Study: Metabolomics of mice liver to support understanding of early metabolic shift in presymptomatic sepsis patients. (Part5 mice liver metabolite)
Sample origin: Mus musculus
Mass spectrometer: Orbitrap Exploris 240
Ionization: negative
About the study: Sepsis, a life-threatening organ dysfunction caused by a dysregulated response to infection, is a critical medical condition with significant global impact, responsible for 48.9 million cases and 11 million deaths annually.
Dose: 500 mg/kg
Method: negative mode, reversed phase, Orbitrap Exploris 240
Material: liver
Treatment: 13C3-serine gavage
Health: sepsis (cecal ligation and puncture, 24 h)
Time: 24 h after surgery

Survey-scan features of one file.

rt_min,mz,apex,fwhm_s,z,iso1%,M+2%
6.48,398.152,6.0e4,3,-,-,-
6.48,429.200,5.1e4,3,-,-,-
6.49,375.170,2.2e5,3,-,-,-
6.49,332.165,1.5e5,3,-,-,-
6.49,488.273,6.0e4,2,-,-,-
6.49,556.260,5.2e4,3,-,-,-
6.50,396.022,3.0e5,3,-,-,-
6.50,504.260,2.8e5,3,1,33,-
6.50,531.279,2.6e5,3,1,26,-
6.50,754.448,1.9e5,3,-,-,-
6.50,456.294,1.9e5,3,-,-,-
6.50,361.053,1.5e5,3,-,-,-
6.50,514.288,1.4e5,3,-,-,-
6.50,468.283,1.2e5,3,-,-,-
6.50,271.166,1.2e5,4,-,-,-
6.50,619.358,1.1e5,3,-,-,-
6.50,344.219,1.0e5,3,-,-,-
6.50,398.019,9.9e4,3,-,-,-
6.50,487.195,8.5e4,3,-,-,-
6.50,297.105,8.4e4,3,-,-,-
6.50,768.406,7.0e4,3,1,36,-
6.50,681.839,5.0e4,3,-,-,-
6.51,614.316,2.5e5,3,-,-,-
6.51,507.320,1.3e5,2,-,-,-
6.51,318.110,1.3e5,2,-,-,-
6.51,371.266,9.3e4,3,-,-,-
6.51,528.231,7.1e4,4,-,-,-
6.51,362.057,6.9e4,3,-,-,-
6.51,467.161,5.8e4,3,-,-,-
6.52,331.128,2.6e5,3,-,-,-
6.52,363.065,2.6e5,3,-,-,-
6.52,499.239,2.4e5,5,1,21,-
6.52,307.130,2.3e5,3,-,-,-
6.52,421.223,1.9e5,4,1,18,24
6.52,353.036,1.7e5,3,-,-,-
6.52,649.394,1.7e5,3,-,-,-
6.52,529.295,1.6e5,2,-,-,-
6.52,365.065,1.5e5,3,-,-,-
6.52,389.013,1.5e5,3,-,-,-
6.52,399.115,1.5e5,3,-,-,-
6.52,388.005,1.5e5,3,-,-,-
6.52,400.031,1.3e5,3,-,-,-
6.52,348.118,1.2e5,3,-,-,-
6.52,390.002,9.7e4,3,-,-,-
6.52,392.219,9.2e4,3,-,-,-
6.52,796.362,8.7e4,3,-,-,-
6.52,399.273,8.3e4,3,-,-,-
6.52,581.205,7.3e4,3,-,-,-
6.52,608.367,6.7e4,3,-,-,-
6.52,257.049,6.5e4,3,-,-,-
6.52,448.241,6.4e4,5,1,40,-
6.52,806.392,6.3e4,4,-,-,-
6.52,433.173,6.0e4,3,-,-,-
6.52,671.343,5.7e4,3,-,-,-
6.52,866.411,5.4e4,3,2,87,-
6.52,151.040,5.0e4,3,-,-,-
6.54,358.198,3.8e5,3,1,15,-
6.54,514.105,2.7e5,3,-,-,-
6.54,188.093,2.3e5,3,-,-,-
6.54,364.188,2.0e5,3,-,-,-
6.54,380.230,1.3e5,3,-,-,-
6.54,279.968,1.3e5,3,-,-,-
6.54,709.877,1.2e5,3,-,-,-
6.54,341.968,1.2e5,3,-,-,-
6.54,380.196,9.9e4,3,-,-,-
6.54,598.235,9.3e4,3,-,-,-
6.54,684.886,9.2e4,3,-,-,-
6.54,391.010,9.1e4,3,-,-,-
6.54,137.024,7.7e4,3,-,-,-
6.54,443.252,7.6e4,3,-,-,-
6.54,400.165,7.5e4,3,-,-,-
6.54,331.940,5.8e4,3,-,-,-
6.55,655.416,2.9e5,3,-,-,-
6.55,415.155,1.3e5,3,-,-,-
6.55,455.174,1.1e5,3,-,-,-
6.55,535.204,1.1e5,3,-,-,-
6.55,478.181,1.0e5,3,-,-,-
6.55,785.900,8.6e4,3,2,90,-
6.55,403.199,5.7e4,5,-,-,-
6.55,683.345,5.2e4,3,-,-,-
6.56,600.287,1.9e5,3,-,-,-
6.56,373.188,1.8e5,3,-,-,-
6.56,780.918,1.7e5,3,2,100,-
6.56,533.191,1.7e5,3,-,-,-
6.56,457.191,1.6e5,3,-,-,-
6.56,485.224,1.0e5,3,-,-,-
6.56,486.294,7.2e4,3,-,-,-
6.56,401.241,6.8e4,4,-,-,-
6.56,407.207,6.5e4,4,-,-,-
6.56,482.193,5.3e4,3,-,-,-
6.57,779.388,2.6e5,3,2,82,-
6.57,444.196,2.5e5,3,1,27,-
6.57,632.319,2.4e5,3,-,-,-
6.57,472.278,2.0e5,3,-,-,-
6.57,710.335,1.8e5,3,-,-,-
6.57,642.347,1.7e5,2,-,-,-
6.57,659.338,1.2e5,3,-,-,-
6.57,776.359,7.8e4,3,-,-,-
6.57,953.521,6.2e4,3,-,-,-
6.58,599.198,3.2e5,3,1,36,-
